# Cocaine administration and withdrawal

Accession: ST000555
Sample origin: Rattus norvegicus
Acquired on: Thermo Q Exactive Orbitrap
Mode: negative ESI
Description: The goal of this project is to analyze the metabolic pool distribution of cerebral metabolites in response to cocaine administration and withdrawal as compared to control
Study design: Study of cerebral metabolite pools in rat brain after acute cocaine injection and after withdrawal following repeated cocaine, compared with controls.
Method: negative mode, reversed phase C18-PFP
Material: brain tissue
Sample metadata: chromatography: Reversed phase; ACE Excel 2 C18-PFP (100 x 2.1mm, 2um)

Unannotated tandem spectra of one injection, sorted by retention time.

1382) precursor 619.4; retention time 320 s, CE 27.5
440.3(110)
439.2(735)
333.1(24)
316.0(53)
315.0(507)
304.3(187)
303.3(999)
259.3(90)
241.0(335)
223.0(53)

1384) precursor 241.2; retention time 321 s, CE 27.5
241.2(999)
224.1(33)
223.1(83)

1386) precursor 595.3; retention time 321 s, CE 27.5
416.3(100)
415.3(667)
333.0(24)
315.0(428)
280.3(137)
279.3(999)
242.1(23)
241.0(410)
223.0(44)

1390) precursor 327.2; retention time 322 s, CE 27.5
283.3(999)
229.2(27)
191.2(93)

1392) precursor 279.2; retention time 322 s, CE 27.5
279.2(41)
262.2(124)
261.2(999)
259.2(57)
243.1(28)

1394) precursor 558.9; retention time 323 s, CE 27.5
544.4(26)
541.3(29)
540.4(37)
539.2(78)
529.6(35)
525.3(63)
516.3(32)
513.4(31)
511.1(25)
488.4(36)
473.4(21)
428.6(77)
427.5(999)
371.5(53)
329.2(30)
319.1(22)
313.2(40)
308.4(33)
301.3(22)
297.2(52)
279.2(68)
255.2(31)
253.3(30)

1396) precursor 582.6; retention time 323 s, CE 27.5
281.2(29)
280.2(147)
279.2(999)

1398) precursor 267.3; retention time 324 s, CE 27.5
267.2(999)
250.0(73)
249.2(642)
231.2(18)
223.2(60)
207.1(27)
180.3(16)
97.1(25)
94.9(14)

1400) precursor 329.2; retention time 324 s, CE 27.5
311.3(42)
286.3(30)
285.2(999)
251.3(28)
231.2(72)

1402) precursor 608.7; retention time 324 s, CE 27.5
608.6(106)
592.8(63)
591.6(130)
590.4(67)
589.5(136)
581.4(70)
576.3(59)
563.5(154)
545.5(127)
544.4(198)
539.4(48)
534.2(53)
522.4(50)
519.6(99)
518.7(120)
477.4(50)
476.4(72)
475.4(64)
439.5(48)
429.4(52)
413.3(49)
399.3(59)
383.3(59)
358.3(349)
357.4(999)
355.3(300)
341.2(64)
330.3(99)
329.3(466)
313.3(159)
297.3(168)
295.3(123)
293.3(122)
285.4(68)
255.3(267)
253.4(80)

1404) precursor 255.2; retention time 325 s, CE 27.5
255.2(999)
238.2(37)
237.3(160)

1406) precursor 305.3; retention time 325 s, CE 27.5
303.3(82)
288.3(46)
287.2(314)
285.6(30)
284.9(40)
262.3(192)
261.2(999)
233.2(29)
207.2(85)
176.9(27)
